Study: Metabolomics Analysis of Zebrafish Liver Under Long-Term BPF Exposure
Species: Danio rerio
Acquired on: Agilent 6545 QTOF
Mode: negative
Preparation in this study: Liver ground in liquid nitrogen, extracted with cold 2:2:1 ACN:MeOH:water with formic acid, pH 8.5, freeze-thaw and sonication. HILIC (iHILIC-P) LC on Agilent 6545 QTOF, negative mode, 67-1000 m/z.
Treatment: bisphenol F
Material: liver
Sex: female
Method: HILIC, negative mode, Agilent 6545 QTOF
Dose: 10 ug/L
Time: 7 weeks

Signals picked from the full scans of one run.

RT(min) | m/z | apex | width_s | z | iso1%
5.01 | 282.1 | 8.7e2 | 10 | - | -
5.03 | 215.0 | 6.0e2 | 13 | - | -
5.03 | 125.9 | 5.6e2 | 18 | - | -
5.03 | 348.9 | 5.2e2 | 14 | - | -
5.06 | 135.0 | 6.0e3 | 9 | - | -
5.08 | 138.0 | 1.9e3 | 9 | - | -
5.10 | 191.0 | 3.0e3 | 18 | - | -
5.10 | 129.0 | 2.4e3 | 17 | - | -
5.13 | 173.0 | 7.4e3 | 28 | 1 | 8
5.13 | 220.1 | 4.9e2 | 10 | - | -
5.15 | 339.9 | 6.1e2 | 98 | - | -
5.16 | 132.0 | 8.6e2 | 9 | - | -
5.16 | 310.1 | 7.2e2 | 9 | - | -
5.18 | 115.1 | 5.1e2 | 19 | - | -
5.18 | 215.1 | 5.0e2 | 36 | - | -
5.20 | 194.9 | 1.4e3 | 28 | - | -
5.21 | 232.9 | 6.5e2 | 13 | - | -
5.21 | 88.0 | 6.2e2 | 7 | - | -
5.21 | 131.0 | 5.6e2 | 6 | - | -
5.23 | 173.0 | 4.3e3 | 18 | - | -
5.24 | 154.9 | 8.4e2 | 18 | - | -
5.24 | 77.0 | 7.8e2 | 71 | - | -
5.28 | 95.0 | 1.1e4 | 103 | - | -
5.29 | 101.0 | 4.4e2 | 56 | - | -
5.31 | 165.0 | 8.4e3 | 7 | - | -
5.33 | 354.0 | 8.3e2 | 9 | - | -
5.34 | 180.1 | 3.9e3 | 8 | 1 | 11
5.34 | 337.9 | 1.4e3 | 96 | - | -
5.36 | 136.0 | 1.1e3 | 4 | - | -
5.36 | 222.1 | 7.4e2 | 8 | - | -
5.38 | 280.1 | 1.8e3 | 9 | - | -
5.38 | 309.0 | 1.4e3 | 9 | - | -
5.39 | 327.1 | 1.6e3 | 9 | - | -
5.39 | 101.0 | 1.2e3 | 10 | - | -
5.39 | 239.0 | 8.1e2 | 7 | - | -
5.41 | 135.0 | 3.5e4 | 8 | 1 | 3
5.41 | 145.0 | 5.6e2 | 14 | - | -
5.41 | 335.0 | 4.8e2 | 8 | - | -
5.43 | 315.1 | 5.2e2 | 7 | - | -
5.43 | 191.1 | 4.6e2 | 6 | - | -
5.46 | 303.0 | 4.5e2 | 11 | - | -
5.48 | 167.0 | 6.8e3 | 7 | 1 | 7
5.48 | 127.1 | 1.1e3 | 7 | - | -
5.49 | 335.1 | 1.1e3 | 6 | - | -
5.53 | 395.1 | 3.5e3 | 16 | 1 | 14
5.53 | 102.1 | 1.8e3 | 9 | - | -
5.53 | 377.0 | 5.0e2 | 9 | - | -
5.56 | 407.1 | 2.1e3 | 8 | 1 | 18
5.56 | 185.0 | 7.9e2 | 11 | - | -
5.58 | 403.0 | 1.8e3 | 14 | 1 | 20
5.58 | 429.1 | 1.1e3 | 8 | - | -
5.59 | 203.1 | 3.8e5 | 12 | 1 | 5
5.59 | 415.1 | 2.2e4 | 7 | 1 | 14
5.59 | 414.1 | 4.2e3 | 7 | - | -
5.59 | 99.0 | 3.8e3 | 12 | - | -
5.59 | 171.0 | 2.6e3 | 11 | - | -
5.59 | 385.0 | 6.1e2 | 13 | - | -
5.61 | 104.0 | 4.4e3 | 37 | - | -
5.61 | 307.0 | 7.5e2 | 13 | - | -
5.63 | 390.1 | 1.7e3 | 8 | - | -
5.64 | 391.1 | 7.8e3 | 8 | 1 | 13
5.64 | 113.0 | 1.7e3 | 7 | - | -
5.64 | 487.1 | 1.2e3 | 9 | - | -
5.64 | 283.3 | 5.2e2 | 22 | - | -
5.66 | 383.1 | 4.0e3 | 9 | 1 | 17
5.71 | 455.1 | 4.4e2 | 7 | - | -
5.74 | 245.0 | 7.2e3 | 7 | 1 | 7
5.74 | 367.1 | 2.0e3 | 16 | 1 | 15
5.76 | 248.1 | 6.2e2 | 8 | - | -
5.78 | 175.0 | 4.3e3 | 5 | - | -
5.78 | 784.2 | 1.4e3 | 9 | 1 | 34
5.78 | 354.1 | 5.3e2 | 7 | - | -
5.79 | 116.9 | 1.1e3 | 20 | - | -
5.79 | 209.0 | 9.7e2 | 19 | - | -
5.79 | 344.1 | 5.7e2 | 7 | - | -
5.81 | 173.0 | 1.0e3 | 15 | - | -
5.81 | 236.1 | 5.5e2 | 8 | - | -
5.83 | 195.1 | 1.4e4 | 8 | 1 | 6
5.83 | 189.0 | 5.3e2 | 25 | - | -
5.84 | 217.0 | 8.9e2 | 20 | - | -
5.84 | 85.0 | 5.5e2 | 8 | - | -
5.86 | 220.0 | 4.9e2 | 17 | - | -
5.87 | 215.0 | 3.0e3 | 18 | - | -
5.87 | 227.0 | 9.1e2 | 15 | - | -
5.89 | 71.0 | 2.8e3 | 21 | - | -
5.89 | 149.0 | 5.4e2 | 21 | - | -
5.91 | 179.1 | 1.8e4 | 14 | 1 | 6
5.91 | 89.0 | 1.1e4 | 20 | 1 | 4
5.91 | 165.0 | 9.3e3 | 8 | - | -
5.91 | 119.0 | 5.5e3 | 24 | 1 | 5
5.91 | 359.1 | 4.9e3 | 11 | 1 | 12
5.91 | 161.0 | 3.0e3 | 18 | - | -
5.91 | 113.0 | 2.8e3 | 19 | - | -
5.91 | 101.0 | 2.2e3 | 22 | - | -
5.91 | 283.0 | 7.8e2 | 21 | - | -
5.91 | 131.0 | 7.0e2 | 20 | - | -
5.91 | 366.1 | 5.9e2 | 20 | - | -
5.91 | 225.1 | 4.9e2 | 23 | - | -
5.92 | 367.1 | 3.1e3 | 4 | 1 | 15
5.92 | 143.0 | 1.6e3 | 23 | - | -
5.92 | 547.2 | 1.5e3 | 7 | - | -
5.92 | 128.0 | 1.2e3 | 7 | - | -
5.94 | 174.0 | 2.9e3 | 13 | - | -
5.94 | 160.1 | 1.1e3 | 7 | - | -
5.94 | 172.0 | 6.5e2 | 5 | - | -
5.94 | 248.0 | 5.9e2 | 5 | - | -
5.94 | 191.1 | 5.2e2 | 5 | - | -
5.96 | 118.1 | 1.5e4 | 7 | 1 | 4
5.96 | 298.1 | 1.2e4 | 5 | 1 | 9
5.96 | 310.1 | 7.6e2 | 5 | - | -
5.97 | 310.1 | 1.2e3 | 4 | - | -
5.97 | 383.1 | 7.6e2 | 8 | - | -
5.97 | 355.1 | 5.0e2 | 4 | - | -
5.97 | 74.0 | 4.9e2 | 6 | - | -
5.97 | 292.1 | 4.8e2 | 4 | - | -
5.99 | 304.1 | 1.9e3 | 5 | - | -
5.99 | 146.0 | 5.7e2 | 9 | - | -
6.01 | 124.0 | 1.8e4 | 3 | - | -
6.01 | 363.1 | 8.4e2 | 6 | - | -
6.02 | 175.0 | 1.3e5 | 8 | 1 | 4
6.02 | 115.0 | 2.1e3 | 10 | - | -
6.02 | 87.0 | 1.9e3 | 13 | - | -
6.04 | 130.1 | 1.4e4 | 7 | 1 | 4
6.04 | 351.1 | 4.9e3 | 6 | 1 | 13
6.04 | 126.0 | 2.4e3 | 4 | - | -
6.06 | 88.0 | 2.7e4 | 8 | 1 | 3
6.07 | 300.0 | 5.8e3 | 10 | 1 | 9
6.07 | 359.0 | 1.5e3 | 6 | - | -
6.11 | 124.0 | 3.5e5 | 5 | 1 | 2
6.11 | 168.0 | 9.6e2 | 7 | - | -
6.12 | 249.0 | 2.4e4 | 8 | 1 | 5
6.12 | 80.0 | 8.5e3 | 9 | - | -
6.12 | 499.1 | 1.8e3 | 8 | - | -
6.12 | 624.1 | 6.7e2 | 13 | - | -
6.17 | 381.1 | 4.9e2 | 6 | - | -
6.19 | 318.1 | 1.7e3 | 9 | - | -
6.19 | 171.0 | 1.2e3 | 9 | - | -
6.19 | 874.1 | 4.5e2 | 12 | - | -
6.24 | 195.0 | 2.7e3 | 6 | - | -
6.24 | 749.1 | 4.9e2 | 12 | - | -
6.31 | 279.1 | 1.6e3 | 9 | - | -
6.32 | 298.0 | 1.7e3 | 7 | - | -
6.32 | 403.6 | 8.0e2 | 9 | - | -
6.32 | 271.0 | 4.8e2 | 5 | - | -
6.34 | 173.0 | 1.4e3 | 6 | - | -
6.34 | 808.1 | 1.4e3 | 8 | 1 | 26
6.34 | 288.1 | 6.1e2 | 7 | - | -
6.34 | 116.9 | 4.6e2 | 25 | - | -
6.36 | 195.1 | 5.7e3 | 10 | 1 | 8
6.37 | 270.1 | 9.9e2 | 4 | - | -
6.39 | 154.1 | 9.7e3 | 14 | - | -
6.39 | 319.0 | 7.8e2 | 13 | - | -
6.41 | 300.1 | 1.0e3 | 10 | - | -
6.42 | 128.0 | 6.7e2 | 9 | - | -
6.44 | 145.1 | 7.2e4 | 9 | 1 | 4
6.44 | 291.1 | 3.1e3 | 7 | 1 | 17
6.44 | 127.1 | 1.9e3 | 9 | - | -
6.44 | 313.1 | 1.6e3 | 9 | - | -
6.44 | 481.2 | 4.5e2 | 4 | - | -
6.47 | 143.0 | 6.7e2 | 19 | - | -
6.50 | 277.1 | 9.0e2 | 6 | - | -
6.52 | 205.0 | 3.3e3 | 10 | - | -
6.52 | 114.0 | 6.8e2 | 7 | - | -
6.54 | 131.0 | 1.2e4 | 7 | 1 | 4
6.54 | 113.0 | 1.1e3 | 8 | - | -
6.55 | 487.2 | 3.3e3 | 7 | - | -
6.55 | 337.1 | 8.1e2 | 10 | - | -
6.55 | 305.0 | 4.9e2 | 5 | - | -
6.57 | 147.0 | 1.5e3 | 27 | - | -
6.57 | 255.2 | 8.5e2 | 583 | - | -
6.59 | 473.2 | 4.0e3 | 6 | 1 | 17
6.59 | 496.2 | 1.0e3 | 6 | - | -
6.59 | 129.0 | 8.0e2 | 14 | - | -
6.59 | 101.0 | 5.3e2 | 25 | - | -
6.59 | 87.0 | 5.0e2 | 16 | - | -
6.60 | 664.1 | 3.1e3 | 8 | 1 | 20
6.60 | 341.1 | 2.5e3 | 22 | 1 | 15
6.60 | 179.1 | 1.9e3 | 11 | - | -
6.60 | 209.0 | 7.8e2 | 13 | - | -
6.60 | 683.2 | 7.2e2 | 6 | - | -
6.60 | 404.1 | 5.2e2 | 5 | - | -
6.62 | 161.0 | 6.9e3 | 12 | 1 | 7
6.62 | 191.0 | 1.9e3 | 14 | - | -
6.62 | 533.1 | 9.3e2 | 7 | - | -
6.62 | 446.2 | 9.2e2 | 5 | - | -
6.62 | 221.1 | 9.1e2 | 22 | - | -
6.62 | 551.1 | 5.6e2 | 7 | - | -
6.62 | 89.0 | 5.3e2 | 28 | - | -
6.62 | 286.1 | 4.8e2 | 8 | - | -
6.64 | 104.0 | 1.9e3 | 9 | - | -
6.65 | 688.2 | 2.0e3 | 7 | 1 | 25
6.67 | 453.1 | 1.6e3 | 6 | - | -
6.67 | 189.0 | 4.6e2 | 4 | - | -
6.69 | 346.1 | 1.7e4 | 8 | 1 | 11
6.69 | 173.0 | 1.2e3 | 9 | - | -
6.69 | 458.0 | 4.8e2 | 4 | - | -
6.70 | 111.0 | 4.7e3 | 7 | - | -
6.70 | 79.0 | 2.8e3 | 7 | - | -
6.70 | 653.1 | 1.3e3 | 7 | - | -
6.70 | 418.1 | 9.2e2 | 5 | - | -
6.75 | 306.1 | 8.6e4 | 8 | 1 | 8
6.75 | 613.2 | 1.6e3 | 6 | 1 | 29
6.75 | 152.5 | 5.1e2 | 8 | - | -
6.80 | 146.0 | 7.7e4 | 8 | 1 | 4
6.80 | 128.0 | 1.8e3 | 10 | - | -
6.80 | 293.1 | 8.1e2 | 9 | - | -
6.80 | 382.6 | 5.3e2 | 8 | - | -
6.82 | 102.1 | 3.6e3 | 9 | - | -
6.82 | 540.1 | 1.9e3 | 8 | 1 | 16
6.82 | 809.2 | 5.9e2 | 6 | - | -
6.84 | 662.1 | 6.0e3 | 8 | 1 | 24
6.85 | 488.2 | 7.2e3 | 10 | 1 | 16
6.85 | 131.1 | 1.8e3 | 9 | - | -
6.85 | 214.1 | 1.1e3 | 8 | - | -
6.87 | 516.2 | 4.6e2 | 5 | - | -
6.89 | 225.1 | 6.7e2 | 8 | - | -
6.92 | 281.0 | 1.2e3 | 7 | - | -
6.94 | 174.0 | 5.0e3 | 7 | 1 | 9
6.94 | 474.1 | 3.7e3 | 6 | 1 | 12
6.94 | 279.1 | 4.5e2 | 4 | - | -
6.95 | 194.9 | 5.4e2 | 7 | - | -
6.97 | 287.1 | 5.0e2 | 4 | - | -
6.99 | 88.0 | 2.2e3 | 12 | - | -
6.99 | 265.1 | 1.2e3 | 5 | - | -
7.00 | 132.0 | 5.4e4 | 12 | 1 | 3
7.02 | 160.1 | 6.9e2 | 8 | - | -
7.04 | 182.1 | 2.1e3 | 8 | - | -
7.04 | 115.0 | 5.7e2 | 15 | - | -
7.05 | 97.0 | 6.5e3 | 9 | - | -
7.05 | 244.1 | 6.4e3 | 8 | 1 | 7
7.05 | 79.0 | 1.4e3 | 11 | - | -
7.05 | 96.0 | 7.6e2 | 8 | - | -
7.05 | 123.0 | 7.6e2 | 8 | - | -
7.05 | 103.0 | 6.5e2 | 12 | - | -
7.05 | 228.1 | 6.1e2 | 9 | - | -
7.05 | 167.0 | 4.7e2 | 5 | - | -
7.09 | 117.0 | 7.5e3 | 3 | 1 | 7
7.09 | 168.0 | 1.1e3 | 10 | - | -
7.10 | 134.0 | 6.4e2 | 9 | - | -
7.12 | 117.0 | 1.0e4 | 5 | 1 | 5
7.13 | 304.0 | 1.1e3 | 5 | - | -
7.13 | 209.0 | 4.5e2 | 5 | - | -
7.15 | 171.0 | 9.8e3 | 6 | - | -
7.17 | 343.0 | 1.3e3 | 5 | - | -
7.17 | 194.9 | 5.9e2 | 10 | - | -
7.18 | 495.0 | 6.6e2 | 5 | - | -
7.20 | 147.0 | 2.0e3 | 10 | - | -
7.20 | 675.2 | 6.7e2 | 5 | - | -
7.20 | 229.0 | 4.7e2 | 5 | - | -
7.22 | 323.0 | 3.7e3 | 8 | 1 | 13
7.22 | 558.1 | 2.8e3 | 9 | 1 | 20
7.25 | 145.0 | 8.4e3 | 8 | 1 | 6
7.25 | 101.0 | 2.4e3 | 8 | - | -
7.25 | 649.2 | 8.3e2 | 5 | - | -
7.25 | 169.0 | 4.9e2 | 8 | - | -
7.32 | 487.1 | 8.1e2 | 8 | - | -
7.35 | 606.1 | 1.9e4 | 7 | 1 | 14
7.38 | 210.0 | 1.3e3 | 8 | - | -
7.40 | 851.2 | 8.0e2 | 9 | - | -
7.42 | 347.0 | 2.6e4 | 8 | 1 | 9
7.42 | 426.0 | 6.4e3 | 9 | 1 | 11
7.42 | 161.0 | 3.5e3 | 19 | - | -
7.42 | 443.1 | 9.6e2 | 19 | - | -
7.43 | 503.2 | 1.1e4 | 19 | 1 | 19
7.43 | 341.1 | 5.3e3 | 19 | 1 | 14
7.43 | 425.1 | 1.0e3 | 18 | - | -
7.43 | 549.2 | 5.1e2 | 21 | - | -
7.45 | 383.1 | 7.5e2 | 19 | - | -
7.45 | 613.1 | 6.4e2 | 7 | - | -
7.50 | 601.1 | 8.2e2 | 7 | - | -
7.50 | 229.0 | 5.9e2 | 12 | - | -
7.50 | 445.0 | 5.3e2 | 4 | - | -
7.52 | 699.1 | 4.7e2 | 6 | - | -
7.53 | 91.0 | 1.8e3 | 43 | - | -
7.55 | 79.0 | 3.1e3 | 13 | - | -
7.55 | 196.9 | 6.5e2 | 15 | - | -
7.57 | 97.0 | 1.3e4 | 13 | - | -
7.57 | 292.9 | 1.2e3 | 10 | - | -
7.57 | 140.0 | 1.2e3 | 10 | - | -
7.57 | 221.0 | 6.3e2 | 9 | - | -
7.58 | 115.0 | 7.8e3 | 12 | 1 | 6
7.58 | 194.9 | 1.8e3 | 9 | - | -
7.60 | 133.0 | 1.6e5 | 11 | 1 | 3
7.60 | 231.0 | 1.5e3 | 9 | - | -
7.60 | 71.0 | 1.2e3 | 12 | - | -
7.60 | 89.0 | 1.0e3 | 13 | - | -
7.63 | 196.0 | 2.1e3 | 8 | - | -
7.63 | 153.0 | 2.1e3 | 8 | - | -
7.63 | 322.0 | 6.2e2 | 7 | - | -
7.65 | 207.0 | 2.6e3 | 10 | - | -
7.65 | 404.0 | 4.9e2 | 6 | - | -
7.67 | 135.0 | 2.8e3 | 14 | - | -
7.68 | 259.0 | 3.4e3 | 14 | - | -
7.68 | 357.0 | 1.3e3 | 8 | - | -
7.78 | 221.0 | 6.0e2 | 15 | - | -
7.81 | 289.0 | 1.5e3 | 7 | - | -
7.81 | 163.0 | 5.2e2 | 30 | - | -
7.85 | 565.0 | 1.5e4 | 8 | 1 | 12
7.90 | 665.2 | 7.1e3 | 16 | 1 | 22
7.95 | 403.0 | 8.1e2 | 10 | - | -
7.96 | 169.0 | 1.2e4 | 9 | 1 | 4
7.96 | 362.1 | 1.6e3 | 8 | - | -
8.00 | 84.0 | 5.4e3 | 521 | - | -
8.01 | 506.0 | 5.6e3 | 15 | 1 | 11
8.01 | 185.0 | 1.7e3 | 9 | - | -
8.03 | 149.0 | 5.8e2 | 10 | - | -
8.06 | 91.0 | 1.7e3 | 11 | - | -
8.08 | 519.1 | 1.4e3 | 7 | - | -
8.10 | 259.0 | 9.2e3 | 8 | 1 | 8
8.11 | 357.0 | 6.8e3 | 7 | 1 | 6
8.13 | 139.0 | 1.2e3 | 8 | - | -
8.18 | 173.0 | 3.0e3 | 9 | - | -
8.18 | 129.0 | 1.0e3 | 9 | - | -
8.18 | 270.9 | 7.9e2 | 17 | - | -
8.18 | 85.0 | 5.7e2 | 7 | - | -
8.21 | 283.0 | 1.1e3 | 14 | - | -
8.21 | 351.1 | 1.1e3 | 7 | - | -
8.23 | 99.0 | 8.7e2 | 12 | - | -
8.23 | 252.9 | 5.0e2 | 13 | - | -
8.25 | 97.0 | 2.3e4 | 14 | - | -
8.25 | 194.9 | 1.2e4 | 9 | - | -
8.25 | 196.9 | 1.0e3 | 11 | - | -
8.26 | 371.5 | 1.6e3 | 10 | - | -
8.26 | 744.1 | 1.4e3 | 8 | 1 | 24
8.26 | 174.9 | 1.3e3 | 13 | - | -
8.26 | 80.0 | 5.5e2 | 14 | - | -
8.28 | 264.9 | 3.7e3 | 6 | - | -
8.28 | 91.0 | 1.6e3 | 9 | - | -
8.28 | 372.0 | 5.8e2 | 6 | - | -
8.28 | 176.9 | 5.3e2 | 6 | - | -
8.30 | 79.0 | 1.7e3 | 9 | - | -
8.31 | 167.0 | 3.9e3 | 8 | - | -
8.33 | 89.0 | 2.0e3 | 13 | - | -
8.33 | 245.0 | 7.7e2 | 7 | - | -
8.35 | 588.1 | 5.2e2 | 9 | - | -
8.36 | 194.9 | 9.1e2 | 16 | - | -
8.36 | 83.0 | 4.6e2 | 35 | - | -
8.40 | 116.9 | 7.1e2 | 30 | - | -
8.41 | 91.0 | 1.4e3 | 5 | - | -
8.41 | 189.0 | 8.6e2 | 9 | - | -
8.43 | 173.0 | 1.2e3 | 14 | - | -
8.54 | 442.0 | 5.2e2 | 8 | - | -
8.61 | 611.1 | 1.4e3 | 8 | 1 | 34
8.61 | 305.1 | 7.7e2 | 8 | - | -
8.66 | 101.0 | 4.4e3 | 12 | - | -
8.68 | 145.0 | 9.0e2 | 15 | - | -
8.73 | 182.9 | 1.4e3 | 4 | - | -
8.78 | 156.9 | 5.2e2 | 9 | - | -
8.79 | 117.0 | 4.5e4 | 10 | 1 | 1
8.79 | 161.0 | 1.4e4 | 9 | 1 | 3
8.79 | 73.0 | 1.3e4 | 11 | - | -
8.79 | 198.9 | 6.4e3 | 8 | - | -
8.79 | 154.9 | 4.4e3 | 8 | - | -
8.79 | 236.9 | 3.0e3 | 7 | - | -
8.79 | 298.9 | 1.2e3 | 7 | - | -
8.79 | 336.8 | 9.4e2 | 8 | - | -
8.79 | 75.0 | 9.3e2 | 12 | - | -
8.79 | 238.9 | 8.0e2 | 6 | - | -
8.79 | 292.8 | 4.5e2 | 5 | - | -
8.81 | 200.9 | 1.0e3 | 9 | - | -
8.81 | 320.8 | 4.6e2 | 8 | - | -
8.83 | 282.9 | 4.6e2 | 10 | - | -
8.86 | 220.9 | 2.1e3 | 11 | - | -
8.88 | 138.9 | 4.4e3 | 11 | - | -
8.88 | 182.9 | 4.1e3 | 12 | - | -
8.88 | 260.9 | 5.3e2 | 11 | - | -
8.89 | 204.9 | 2.2e3 | 8 | - | -
8.91 | 85.0 | 5.4e2 | 15 | - | -
8.91 | 244.9 | 5.1e2 | 6 | - | -
8.93 | 101.0 | 1.9e4 | 12 | - | -
8.93 | 123.0 | 4.7e3 | 9 | - | -
8.93 | 145.0 | 3.2e3 | 13 | - | -
8.94 | 167.0 | 2.9e3 | 8 | - | -
8.94 | 188.9 | 1.1e3 | 7 | - | -
8.98 | 579.0 | 1.5e3 | 9 | 1 | 17
9.07 | 91.0 | 1.7e3 | 33 | - | -
9.14 | 145.1 | 1.2e3 | 10 | - | -
9.24 | 173.1 | 1.2e3 | 11 | - | -
9.32 | 133.0 | 7.8e2 | 68 | - | -
9.39 | 320.1 | 1.2e3 | 8 | - | -
9.39 | 194.9 | 6.3e2 | 79 | - | -
9.51 | 104.0 | 1.4e3 | 289 | - | -
9.85 | 77.0 | 6.1e2 | 175 | - | -
9.90 | 95.0 | 8.0e3 | 284 | - | -
9.92 | 97.0 | 5.1e2 | 52 | - | -
10.05 | 173.0 | 2.4e3 | 125 | - | -
10.05 | 96.0 | 5.8e2 | 217 | - | -
10.07 | 154.9 | 5.8e2 | 116 | - | -
11.50 | 115.1 | 4.8e2 | 80 | - | -
13.77 | 156.9 | 7.3e2 | 154 | - | -
13.82 | 191.0 | 1.6e3 | 114 | - | -
13.95 | 175.0 | 4.7e3 | 236 | - | -
13.95 | 97.0 | 9.8e2 | 59 | - | -
16.01 | 337.9 | 2.6e3 | 5 | - | -
16.01 | 77.0 | 4.7e2 | 14 | - | -
16.02 | 249.0 | 4.1e4 | 5 | - | -
16.02 | 560.9 | 1.5e3 | 5 | - | -
16.07 | 119.0 | 4.1e4 | 9 | - | -
16.07 | 967.0 | 9.0e2 | 15 | - | -
16.47 | 119.0 | 1.6e4 | 4 | - | -
